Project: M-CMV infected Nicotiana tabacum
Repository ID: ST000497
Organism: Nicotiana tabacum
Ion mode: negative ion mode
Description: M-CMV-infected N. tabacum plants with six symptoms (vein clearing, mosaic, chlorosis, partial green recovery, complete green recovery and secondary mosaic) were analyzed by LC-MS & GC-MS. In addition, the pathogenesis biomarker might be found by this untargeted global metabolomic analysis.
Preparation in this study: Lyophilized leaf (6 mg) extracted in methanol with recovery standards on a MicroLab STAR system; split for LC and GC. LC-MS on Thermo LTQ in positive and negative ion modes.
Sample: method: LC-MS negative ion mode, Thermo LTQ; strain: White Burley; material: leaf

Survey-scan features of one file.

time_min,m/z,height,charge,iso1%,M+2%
0.56,191.0,1.0e5,1,7,-
0.59,132.9,6.0e6,1,4,-
0.60,194.8,5.4e5,1,4,5
0.60,266.7,2.7e5,1,9,-
0.60,230.9,1.8e5,-,-,-
0.60,292.8,3.2e4,-,-,-
0.60,233.0,1.1e4,-,-,-
0.60,259.1,1.0e4,-,-,-
0.60,307.0,8.8e3,-,-,-
0.60,357.0,7.8e3,-,-,-
0.60,115.1,1.1e5,1,7,-
0.60,275.1,6.0e4,1,11,-
0.60,117.1,5.7e4,1,6,-
0.60,144.9,4.7e4,-,-,-
0.60,103.1,3.8e4,-,-,-
0.60,393.0,6.7e3,-,-,-
0.61,351.1,2.2e4,-,-,-
0.61,423.0,2.0e4,-,-,-
0.61,123.3,1.4e4,-,-,-
0.61,350.0,7.1e3,-,-,-
0.62,146.0,1.3e5,1,17,-
0.62,172.9,5.3e4,-,-,-
0.62,289.0,2.6e4,1,27,-
0.62,175.0,1.2e4,-,-,-
0.62,302.1,1.1e4,-,-,-
0.62,288.0,1.1e4,-,-,-
0.62,290.9,1.0e4,-,-,-
0.62,436.0,8.1e3,-,-,-
0.62,144.0,7.9e3,-,-,-
0.62,268.9,7.6e3,-,-,-
0.62,95.1,6.5e3,-,-,-
0.62,96.9,8.6e5,1,4,-
0.62,98.9,2.7e5,1,3,-
0.62,229.0,1.9e4,-,-,-
0.62,83.0,1.5e4,-,-,-
0.62,193.0,1.4e4,-,-,-
0.62,150.9,1.2e4,-,-,-
0.62,207.0,9.3e3,-,-,-
0.62,152.9,8.8e3,-,-,-
0.62,324.1,8.1e3,-,-,-
0.62,343.0,7.9e3,-,-,-
0.62,182.0,7.6e3,-,-,-
0.62,560.7,7.3e3,-,-,-
0.62,364.1,6.7e3,-,-,-
0.62,303.0,6.6e3,-,-,-
0.62,521.1,6.4e3,-,-,-
0.62,340.0,6.4e3,-,-,-
0.62,326.9,6.4e3,-,-,-
0.62,347.0,6.3e3,-,-,-
0.63,208.9,5.8e4,1,16,-
0.63,108.8,4.8e4,-,-,-
0.63,81.0,4.6e4,1,9,-
0.63,110.9,4.4e4,-,-,-
0.63,170.9,3.7e4,-,-,-
0.63,227.0,3.7e4,1,20,-
0.63,140.9,2.0e4,-,-,-
0.63,264.9,1.3e4,-,-,-
0.63,201.0,1.2e4,-,-,-
0.63,284.9,1.1e4,-,-,-
0.63,247.0,1.1e4,-,-,-
0.63,243.0,7.7e3,-,-,-
0.63,514.8,7.2e3,-,-,-
0.63,589.9,7.2e3,-,-,-
0.63,544.8,6.8e3,-,-,-
0.63,378.9,6.7e3,-,-,-
0.63,271.0,6.4e3,-,-,-
0.63,446.9,6.4e3,-,-,-
0.64,134.9,2.3e5,-,-,-
0.64,105.1,4.2e4,-,-,-
0.64,136.9,3.6e4,-,-,-
0.64,252.9,2.2e4,-,-,-
0.64,210.9,1.8e4,-,-,-
0.64,283.1,1.3e4,-,-,-
0.64,308.8,1.0e4,-,-,-
0.64,776.4,8.7e3,-,-,-
0.64,183.1,8.5e3,-,-,-
0.64,555.0,8.3e3,1,57,-
0.64,498.8,7.3e3,-,-,-
0.64,542.9,7.2e3,-,-,-
0.64,546.7,7.1e3,-,-,-
0.64,442.8,7.0e3,-,-,-
0.64,512.9,7.0e3,-,-,-
0.64,767.7,6.9e3,-,-,-
0.64,664.0,6.5e3,-,-,-
0.64,720.9,6.5e3,-,-,-
0.64,557.9,6.4e3,-,-,-
0.64,486.8,6.4e3,-,-,-
0.64,384.0,6.3e3,-,-,-
0.64,135.9,7.6e4,-,-,-
0.64,137.9,3.2e4,-,-,-
0.64,235.9,2.9e4,-,-,-
0.64,234.9,2.2e4,-,-,-
0.64,236.9,2.1e4,-,-,-
0.64,108.0,1.7e4,-,-,-
0.64,336.9,1.4e4,-,-,-
0.64,254.0,1.3e4,-,-,-
0.64,310.8,1.2e4,-,-,-
0.64,209.9,1.2e4,-,-,-
0.64,334.8,1.0e4,-,-,-
0.64,198.0,1.0e4,-,-,-
0.64,410.6,9.3e3,-,-,-
0.64,309.8,9.0e3,-,-,-
0.64,292.0,8.7e3,-,-,-
0.64,411.8,6.7e3,-,-,-
0.64,412.8,6.3e3,-,-,-
0.64,338.9,6.3e3,-,-,-
0.65,163.0,2.0e5,1,7,-
0.65,161.9,1.4e5,-,-,-
0.65,125.0,1.1e5,1,6,-
0.65,262.9,3.7e4,-,-,-
0.65,263.8,3.6e4,-,-,-
0.65,261.9,3.3e4,-,-,-
0.65,360.8,1.5e4,-,-,-
0.65,131.0,1.3e4,-,-,-
0.65,436.8,1.2e4,-,-,-
0.65,398.8,1.0e4,-,-,-
0.65,363.8,9.9e3,-,-,-
0.65,337.9,9.7e3,-,-,-
0.65,400.9,8.1e3,-,-,-
0.65,465.8,7.2e3,-,-,-
0.65,786.3,6.8e3,-,-,-
0.66,124.0,5.5e5,-,-,-
0.66,260.9,4.0e4,-,-,-
0.66,362.9,1.7e4,-,-,-
0.66,245.0,1.2e4,-,-,-
0.66,246.0,1.1e4,-,-,-
0.66,145.1,9.5e4,-,-,-
0.66,248.2,2.1e4,-,-,-
0.66,286.9,1.9e4,-,-,-
0.66,322.1,8.7e3,-,-,-
0.66,408.1,7.3e3,-,-,-
0.66,280.0,6.7e3,-,-,-
0.66,610.8,6.3e3,-,-,-
0.67,249.1,1.1e5,1,8,-
0.67,332.2,4.6e4,1,16,-
0.67,411.2,4.0e4,1,20,17
0.67,118.1,3.7e4,-,-,-
0.67,286.0,2.8e4,-,-,-
0.67,325.1,2.5e4,1,28,-
0.67,268.0,1.8e4,-,-,-
0.67,305.1,1.8e4,-,-,-
0.67,102.0,1.6e4,-,-,-
0.67,370.1,1.6e4,-,-,-
0.67,410.1,1.5e4,-,-,-
0.67,378.0,1.4e4,-,-,-
0.67,104.1,1.1e4,-,-,-
0.67,557.0,9.2e3,-,-,-
0.67,449.1,8.5e3,-,-,-
0.67,348.9,6.6e3,-,-,-
0.67,318.0,6.5e3,-,-,-
0.67,442.0,6.5e3,-,-,-
0.68,186.1,8.1e5,1,7,3
0.68,191.0,1.8e5,1,9,-
0.68,366.0,1.6e5,1,19,-
0.68,185.1,1.5e5,-,-,-
0.68,373.2,1.1e5,1,20,6
0.68,222.1,1.1e5,-,-,-
0.68,372.2,5.0e4,-,-,-
0.68,404.0,4.8e4,1,20,14
0.68,224.0,4.0e4,-,-,-
0.68,149.1,3.1e4,-,-,-
0.68,232.1,2.8e4,-,-,-
0.68,184.2,2.5e4,-,-,-
0.68,167.1,2.4e4,-,-,-
0.68,403.0,1.7e4,-,-,-
0.68,168.2,1.7e4,-,-,-
0.68,371.0,1.7e4,-,-,-
0.68,341.0,1.5e4,-,-,-
0.68,221.0,1.4e4,-,-,-
0.68,298.1,1.1e4,-,-,-
0.68,395.1,1.1e4,-,-,-
0.68,629.1,1.1e4,-,-,-
0.68,426.0,1.0e4,-,-,-
0.68,166.1,9.6e3,-,-,-
0.68,230.0,8.7e3,-,-,-
0.68,239.0,8.7e3,-,-,-
0.68,409.0,8.6e3,-,-,-
0.68,122.1,8.2e3,-,-,-
0.68,396.2,6.9e3,-,-,-
0.68,590.9,6.7e3,-,-,-
0.68,148.2,6.5e3,-,-,-
0.69,179.0,9.1e5,1,7,2
0.69,133.0,1.4e5,-,-,-
0.69,358.9,6.6e4,1,19,-
0.69,365.3,3.3e4,-,-,-
0.69,143.1,2.0e4,-,-,-
0.69,388.1,1.4e4,-,-,-
0.69,427.0,8.5e3,-,-,-
0.69,144.1,7.4e3,-,-,-
0.69,788.9,6.7e3,-,-,-
0.69,215.0,1.2e5,1,10,-
0.69,217.1,3.7e4,1,16,-
0.69,396.9,2.7e4,1,12,-
0.69,225.0,2.1e4,-,-,-
0.69,226.0,1.4e4,-,-,-
0.69,151.1,1.3e4,-,-,-
0.69,381.0,1.1e4,-,-,-
0.69,389.0,8.1e3,-,-,-
0.69,469.1,6.7e3,-,-,-
0.70,242.1,6.3e4,-,-,-
